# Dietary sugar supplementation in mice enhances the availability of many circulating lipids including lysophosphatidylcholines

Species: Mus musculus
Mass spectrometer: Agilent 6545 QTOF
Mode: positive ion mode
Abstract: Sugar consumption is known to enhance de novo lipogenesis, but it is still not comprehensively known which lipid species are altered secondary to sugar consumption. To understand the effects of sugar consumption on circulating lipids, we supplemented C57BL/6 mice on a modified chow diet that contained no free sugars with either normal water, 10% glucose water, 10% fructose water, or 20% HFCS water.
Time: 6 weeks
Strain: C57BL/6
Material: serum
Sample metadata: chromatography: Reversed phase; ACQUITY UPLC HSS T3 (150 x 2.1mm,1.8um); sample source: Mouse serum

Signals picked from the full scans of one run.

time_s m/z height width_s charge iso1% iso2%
281 506.3 7.0e3 9 - - -
281 578.3 2.4e3 10 - - -
290 590.4 1.8e3 7 1 46 -
293 512.4 1.8e3 16 - - -
296 468.4 2.0e3 15 - - -
297 496.3 5.3e5 8 1 25 3
297 518.3 3.9e3 7 - - -
299 184.1 3.5e3 8 - - -
300 522.4 2.2e4 8 1 26 5
309 546.4 2.7e3 7 1 29 -
312 282.3 4.9e3 30 - - -
312 454.3 4.3e3 7 1 28 -
312 426.4 3.2e3 9 1 27 -
318 282.3 5.4e3 14 - - -
318 281.2 2.5e3 10 - - -
319 321.2 1.8e3 10 1 24 -
324 522.4 2.5e5 8 1 23 3
329 282.3 4.7e3 2 1 29 -
331 282.3 5.4e3 5 - - -
337 526.4 1.9e3 24 - - -
346 282.3 6.3e3 13 1 21 -
347 482.4 1.8e3 12 - - -
348 314.2 2.1e3 7 1 30 -
359 356.4 2.3e3 14 1 32 -
375 336.3 2.5e3 9 1 24 -
384 590.3 2.2e3 8 - - -
385 576.3 3.5e3 7 1 34 10
391 352.3 2.0e3 13 1 38 -
403 524.4 8.1e3 7 1 27 13
434 524.4 8.6e4 7 1 22 4
446 681.3 5.6e3 7 1 37 10
447 675.3 2.1e3 8 - - -
447 654.3 1.2e5 6 1 28 5
447 724.4 5.3e4 6 1 34 7
447 637.3 5.2e4 6 1 27 5
447 738.4 2.6e4 6 1 38 8
447 659.3 1.1e4 7 1 31 8
453 482.3 3.1e3 7 1 26 -
461 256.3 2.4e3 17 1 21 -
477 283.3 1.8e3 5 - - -
481 440.4 2.0e4 3 - - -
482 440.4 2.5e4 4 1 26 -
487 441.4 2.0e3 4 1 27 -
487 354.3 2.4e3 6 1 26 -
508 283.3 2.0e3 28 - - -
526 283.3 2.0e3 84 - - -
532 430.4 2.2e3 6 1 31 -
536 473.4 1.8e3 8 1 38 -
569 473.4 3.3e3 6 1 28 -
569 408.3 2.0e3 6 - - -
612 283.3 2.7e3 4 - - -
613 256.3 2.8e3 10 1 21 -
614 282.3 1.9e4 10 1 17 -
614 304.3 3.4e3 7 1 22 -
614 418.9 2.0e3 184 - - -
615 396.9 2.1e3 444 - - -
616 284.3 8.5e3 6 1 19 -
637 310.3 1.4e4 7 1 22 2
638 332.3 2.4e3 4 1 20 -
640 283.3 2.0e3 16 - - -
640 423.3 1.8e3 5 1 30 -
659 310.3 4.7e3 8 1 21 -
662 468.4 1.8e4 6 1 26 5
696 458.4 1.8e3 6 1 31 -
711 393.3 4.9e3 6 1 21 -
711 371.3 4.7e3 6 1 24 -
711 458.4 2.2e3 5 1 32 -
739 724.4 4.2e3 2 - - -
739 417.2 2.7e3 5 1 28 -
739 711.4 2.0e3 2 - - -
741 660.3 2.4e3 7 - - -
742 708.4 3.1e5 7 1 38 6
742 665.3 7.2e3 6 1 34 9
742 1263.6 4.1e3 4 1 64 25
742 722.4 2.0e5 6 1 37 6
742 638.3 9.5e4 5 1 28 5
742 621.3 8.4e4 5 1 29 5
742 736.4 1.3e4 5 1 38 -
742 694.4 3.2e3 6 1 38 11
743 643.3 4.4e4 7 1 30 5
743 659.3 6.7e3 7 - - -
752 540.4 1.1e4 6 1 30 6
762 312.3 1.9e4 5 1 20 3
762 304.3 3.4e3 7 1 22 -
762 334.3 4.9e3 5 1 26 -
762 220.9 2.9e3 445 - - -
763 282.3 1.1e4 10 1 23 14
766 360.3 2.8e4 7 1 21 3
766 382.4 2.4e3 9 1 24 -
767 697.7 5.3e3 8 1 53 -
767 619.6 3.3e3 9 1 52 15
770 338.3 5.4e5 7 1 22 2
770 675.7 2.4e5 5 1 43 8
770 321.3 7.0e3 7 1 26 5
770 242.9 2.0e3 159 - - -
771 226.2 1.8e3 6 1 21 -
792 697.7 1.9e3 6 1 46 -
793 675.7 2.8e4 4 1 42 9
793 360.3 4.6e3 6 1 24 -
793 321.3 1.9e3 6 1 25 -
793 338.3 1.5e5 6 1 19 2
798 642.4 3.4e3 6 1 44 -
798 712.5 3.1e3 6 1 49 13
851 801.6 1.2e4 5 1 50 13
851 822.5 7.9e3 5 1 49 17
865 701.6 2.6e3 7 - - -
874 804.6 3.8e3 5 1 51 14
881 804.6 1.9e3 4 - - -
883 620.5 1.9e3 6 - - -
883 607.5 1.9e3 6 - - -
883 541.4 2.5e3 7 1 46 17
884 519.4 3.2e3 6 1 45 16
885 606.5 3.7e3 6 - - -
886 599.5 2.2e3 6 1 43 -
886 876.6 1.9e3 7 1 58 21
887 881.5 2.3e3 6 1 48 15
888 340.4 5.2e4 5 1 23 3
889 679.7 5.0e3 5 1 49 12
890 366.4 1.1e4 6 1 24 3
894 568.5 6.3e3 6 1 36 9
897 429.4 3.3e3 6 1 33 -
898 670.5 2.7e3 5 1 43 -
898 780.6 2.6e3 7 1 49 21
898 522.5 2.0e3 5 1 36 -
898 740.5 3.2e3 5 1 49 15
910 366.4 2.7e3 6 1 28 -
911 756.6 6.1e3 14 1 43 13
916 780.6 1.2e4 7 1 41 -
917 806.6 5.4e3 8 1 45 -
930 782.6 4.5e3 9 - - -
930 502.4 3.2e3 5 1 39 18
931 542.4 3.0e3 6 1 38 -
931 783.6 1.9e3 10 1 31 -
942 756.6 3.9e3 10 1 51 14
944 704.6 1.4e4 3 1 22 -
944 725.6 9.9e3 4 1 40 11
945 807.6 3.1e5 2 - - -
945 703.6 4.6e4 6 - - -
948 806.6 1.5e6 4 1 50 13
948 1612.1 2.0e4 4 1 103 -
948 1231.8 4.3e3 6 1 47 -
948 1004.5 2.7e3 11 1 49 -
948 845.5 2.6e3 13 - - -
949 828.6 1.1e5 10 1 43 9
949 1634.1 5.0e3 6 1 145 -
949 829.1 4.9e3 9 - - -
949 1231.3 2.5e3 7 - - -
949 1232.3 3.5e3 6 1 22 -
951 897.5 2.3e3 12 - - -
953 844.5 4.9e3 12 - - -
953 896.5 4.8e3 12 - - -
953 913.5 2.5e3 14 1 59 -
957 832.6 6.1e4 3 - - -
959 832.6 7.2e4 5 - - -
959 854.6 1.2e4 7 1 47 12
959 834.6 7.1e3 12 - - -
964 732.6 2.5e4 2 - - -
964 931.5 2.1e3 5 1 54 17
965 832.6 7.9e4 3 1 44 -
965 729.6 3.4e3 4 1 45 13
966 806.6 9.9e4 5 1 43 -
966 732.6 4.1e4 3 1 36 7
966 909.5 2.3e4 5 1 44 12
966 974.7 3.9e3 5 1 56 19
967 988.7 2.0e3 5 1 63 -
967 904.6 8.4e4 5 1 43 9
967 627.5 6.7e4 5 1 38 7
967 887.6 4.2e4 5 1 46 11
969 782.6 1.6e6 7 1 47 11
969 764.5 2.9e3 7 1 44 27
970 1564.1 1.8e4 4 1 93 -
971 804.6 4.2e4 3 1 52 -
973 804.6 7.0e4 5 1 43 -
973 805.1 2.7e3 5 - - -
974 872.5 3.5e3 6 1 50 15
974 820.5 3.6e3 6 1 50 -
977 722.5 1.9e3 2 - - -
978 830.6 1.0e4 7 1 46 -
979 700.6 5.2e3 3 - - -
979 805.6 4.8e3 2 - - -
980 761.6 1.3e4 2 - - -
980 722.6 5.3e3 6 1 42 10
980 808.6 1.3e5 8 1 43 8
980 1541.1 1.8e3 6 1 46 15
981 848.5 4.6e3 14 - - -
981 811.6 2.0e3 7 1 18 -
981 700.6 6.7e3 4 1 46 13
981 1566.1 1.8e3 5 1 106 -
982 781.6 3.4e4 11 - - -
982 956.5 1.9e3 13 - - -
982 770.1 1.8e3 7 1 19 -
982 769.6 1.8e3 7 1 69 -
982 758.6 1.3e6 8 1 44 11
982 1516.1 1.5e4 5 1 91 -
982 1538.1 4.4e3 6 1 111 -
983 780.6 8.6e4 11 - - -
983 1159.8 2.8e3 8 1 42 -
983 1160.3 2.6e3 7 1 25 -
984 1159.3 2.2e3 7 - - -
984 781.1 4.0e3 10 1 24 -
987 796.5 4.0e3 14 1 47 19
987 849.5 2.0e3 14 1 28 -
988 865.5 2.4e3 19 1 49 17
990 784.6 1.0e5 3 - - -
993 805.6 2.1e3 6 - - -
994 740.5 5.4e3 4 1 46 12
994 820.6 4.9e3 6 1 58 18
994 790.6 4.0e3 14 1 48 -
994 822.5 3.0e3 6 1 48 22
995 784.6 4.7e5 12 1 50 10
995 821.6 2.4e3 2 1 37 -
995 806.6 1.3e5 8 1 39 -
995 782.6 5.4e4 7 1 36 -
995 804.6 7.4e3 8 1 48 -
995 684.6 4.8e3 6 1 45 -
995 817.6 2.3e3 7 - - -
995 678.6 2.2e3 3 - - -
996 651.6 1.7e4 7 1 39 8
996 597.5 1.5e4 5 1 34 8
996 889.6 4.4e3 2 1 47 17
996 629.6 7.4e3 5 1 44 11
997 911.6 8.4e3 5 1 51 18
997 906.6 6.6e3 5 1 50 -
997 677.6 5.8e3 7 - - -
997 816.6 4.8e3 7 - - -
997 748.6 3.7e3 5 1 43 -
997 828.6 2.8e3 8 1 44 -
997 698.6 1.9e3 6 - - -
997 369.4 2.1e4 9 1 27 4
997 368.4 8.2e3 5 1 28 -
997 832.6 3.5e3 7 1 40 -
997 890.6 2.3e3 3 1 33 -
997 177.0 1.9e3 8 - - -
998 810.6 9.0e3 3 1 21 -
998 805.6 3.0e3 4 - - -
998 390.4 2.1e3 5 1 26 -
999 282.3 7.3e3 13 1 25 9
999 834.6 4.1e3 8 1 52 -
999 808.6 1.2e5 7 1 39 -
999 830.6 1.6e4 6 1 45 -
1000 792.6 2.6e4 6 1 44 10
1000 766.5 1.5e4 5 1 39 13
1000 814.6 5.6e3 5 1 55 -
1000 429.4 4.5e3 6 1 37 -
1000 796.6 2.7e3 6 1 53 -
1001 716.5 1.9e3 3 1 46 -
1001 746.6 2.4e3 7 - - -
1005 874.6 2.2e3 8 1 57 -
1009 818.6 3.9e3 11 1 46 -
1010 766.6 3.5e3 6 1 50 -
1011 770.5 5.0e3 6 1 40 13
1011 748.5 1.2e4 6 1 44 11
1012 796.6 2.2e3 7 - - -
1013 810.6 6.5e3 8 - - -
1018 774.5 3.1e3 8 1 51 -
1020 629.6 2.2e3 6 1 43 -
1021 283.3 2.1e3 3 - - -
1023 750.5 5.0e3 6 1 50 17
1024 282.3 3.3e4 6 1 19 7
1024 1194.8 3.4e3 4 1 86 -
1024 768.6 3.3e4 6 1 40 9
1024 772.6 1.5e4 6 1 38 9
1024 758.6 1.2e4 8 1 39 13
1024 256.3 5.6e3 7 1 18 -
1024 280.3 3.4e3 7 1 23 -
1024 429.4 2.2e3 7 1 30 -
1025 784.6 3.4e4 7 1 41 -
1025 810.6 1.1e4 8 1 42 12
1025 338.3 2.7e3 7 1 27 -
1025 808.6 2.3e3 8 1 48 -
1025 790.6 2.0e3 6 1 49 -
1027 786.6 3.1e3 8 1 24 11
1027 856.6 6.9e4 8 1 46 9
1028 834.6 1.0e6 6 1 50 14
1028 794.6 2.9e4 6 1 43 11
1028 731.6 1.5e4 6 1 40 9
1028 753.6 2.2e3 8 1 42 -
1028 1668.2 1.9e3 5 1 106 -
1031 734.6 2.5e4 8 1 37 8
1031 724.5 4.9e3 6 1 42 12
1031 924.6 2.9e3 11 1 57 20
1031 872.6 2.5e3 10 1 53 29
1031 941.6 2.0e3 11 1 50 17
1033 756.6 2.9e3 8 1 42 -
1035 761.6 3.4e4 2 - - -
1039 761.6 3.6e5 3 - - -
1039 750.5 1.9e3 8 - - -
1040 867.5 3.1e3 9 1 47 -
1040 799.5 2.1e3 9 - - -
1041 850.6 6.4e3 9 1 47 -
1041 783.1 5.7e3 7 - - -
1041 798.5 5.0e3 8 1 8 19
1041 760.6 1.0e6 8 1 43 10
1041 782.6 1.1e5 8 1 38 -
1041 1520.2 7.0e3 5 1 102 -
1041 1542.1 5.0e3 5 1 101 -
1041 1162.9 3.7e3 5 1 42 -
1042 1162.4 3.0e3 5 1 90 19
1042 771.6 2.8e3 6 - - -
1042 772.1 2.6e3 6 1 20 -
1043 811.6 1.5e4 2 - - -
1046 807.6 3.0e3 8 - - -
1046 788.6 2.8e3 3 - - -
1046 1187.9 1.9e3 4 1 39 -
1046 1570.2 2.8e3 6 1 101 -
1047 808.1 2.6e3 7 - - -
1048 832.6 5.4e4 4 1 44 -
1048 900.6 2.6e3 11 - - -
1049 810.6 6.6e5 7 1 50 11
1049 848.6 3.2e3 9 1 44 -
1049 1620.2 2.5e3 5 1 92 -
1049 788.6 6.2e3 3 - - -
1050 833.1 2.3e3 6 1 25 -
1051 1482.9 3.7e3 6 1 82 -
1051 1504.9 2.9e3 6 1 80 -
1051 836.6 8.6e3 7 1 47 -
1053 445.4 2.4e3 6 1 31 -
1055 788.6 1.8e4 2 - - -
1058 750.6 9.2e3 7 1 44 -
1059 728.6 6.2e3 5 1 45 12
1060 786.6 6.4e5 8 1 50 10
1060 808.6 8.0e4 10 1 42 -
1060 809.1 4.0e3 9 1 22 -
1060 824.6 3.6e3 11 - - -
1060 1572.2 2.4e3 5 1 92 -
1062 876.6 5.8e3 12 1 48 15
1064 818.6 2.6e3 8 - - -
1066 893.6 3.0e3 14 - - -
1066 560.5 1.9e3 6 1 42 -
1066 768.6 2.8e3 6 1 47 14
1071 605.3 1.3e5 5 1 28 5
1077 820.6 2.7e3 6 1 62 -
1078 836.6 2.5e3 10 1 39 -
1079 764.6 2.7e3 9 1 45 16
1080 812.6 4.8e4 8 1 42 9
1080 834.6 1.0e4 9 1 47 -
1082 820.5 1.9e3 8 - - -
1083 776.6 1.9e4 3 1 42 -
1083 798.5 7.0e3 6 1 47 -
1083 650.6 1.8e3 6 1 48 -
1084 776.6 1.7e4 3 1 47 -
1093 746.6 2.7e3 10 1 42 15
1094 778.6 1.3e4 6 1 42 11
1094 800.6 5.1e3 6 1 44 17
1095 822.5 2.2e3 6 - - -
1101 537.5 4.7e3 7 1 42 -
1101 624.6 7.9e3 8 1 42 8
1102 559.5 2.8e3 9 1 42 -
1102 638.7 3.2e3 8 1 42 11
1103 752.6 8.2e3 6 1 44 11
1104 774.5 3.6e3 6 1 52 -
1107 762.6 2.2e3 12 - - -
1108 788.6 9.3e3 2 - - -
1111 514.4 1.9e3 6 1 34 -
1113 788.6 6.8e4 3 - - -
1114 810.6 1.6e4 7 1 23 11
1114 789.6 2.8e4 7 1 22 4
1114 811.6 6.3e3 8 1 28 8
1114 754.6 4.2e3 6 1 45 14
1115 776.6 2.1e3 6 - - -
1125 784.6 4.9e3 5 1 58 -
1126 753.6 2.0e3 2 - - -
1127 756.6 2.0e3 6 1 51 -
1130 736.5 7.0e3 6 1 50 14
1130 750.6 7.3e5 6 1 47 12
1130 764.6 4.2e5 6 1 55 11
1130 663.5 2.1e5 5 1 37 7
1130 680.5 4.7e4 5 1 38 8
1130 778.6 3.3e4 5 1 46 11
1130 1347.9 1.3e4 4 1 93 -
1130 707.5 9.3e3 6 1 41 9
1130 1342.9 7.9e3 4 1 91 -
1130 721.5 2.1e3 8 - - -
1131 685.4 4.7e4 7 1 38 8
1131 701.4 4.4e3 10 - - -
1133 702.4 2.0e3 10 - - -
1148 804.6 6.3e3 6 1 50 -
1148 826.6 3.2e3 6 1 46 -
1148 641.5 2.0e3 5 1 50 -
1149 512.4 8.2e3 5 1 34 6
1157 714.6 2.4e3 6 1 58 14
1158 806.6 6.1e3 6 1 46 -
1158 828.6 2.7e3 6 1 51 19
1166 780.6 2.3e3 6 1 50 17
1167 813.7 1.4e4 7 1 46 12
1167 835.7 5.3e3 6 1 58 15
1169 652.7 5.8e3 7 1 42 11
1169 565.6 3.4e3 6 1 47 -
1170 666.7 2.8e3 7 - - -
1171 587.6 2.4e3 7 1 41 -
1174 445.4 2.5e3 5 1 40 -
1177 782.6 3.1e3 7 1 48 15
1181 832.7 7.0e3 1 - - -
1181 810.7 2.2e3 1 - - -
1185 810.7 1.1e4 3 1 47 14
1185 832.7 3.3e4 5 1 45 11
1186 806.7 1.5e4 2 - - -
1186 784.7 5.0e3 3 1 56 15
1188 806.7 1.7e4 4 1 48 11
1188 445.4 2.2e3 6 1 37 -
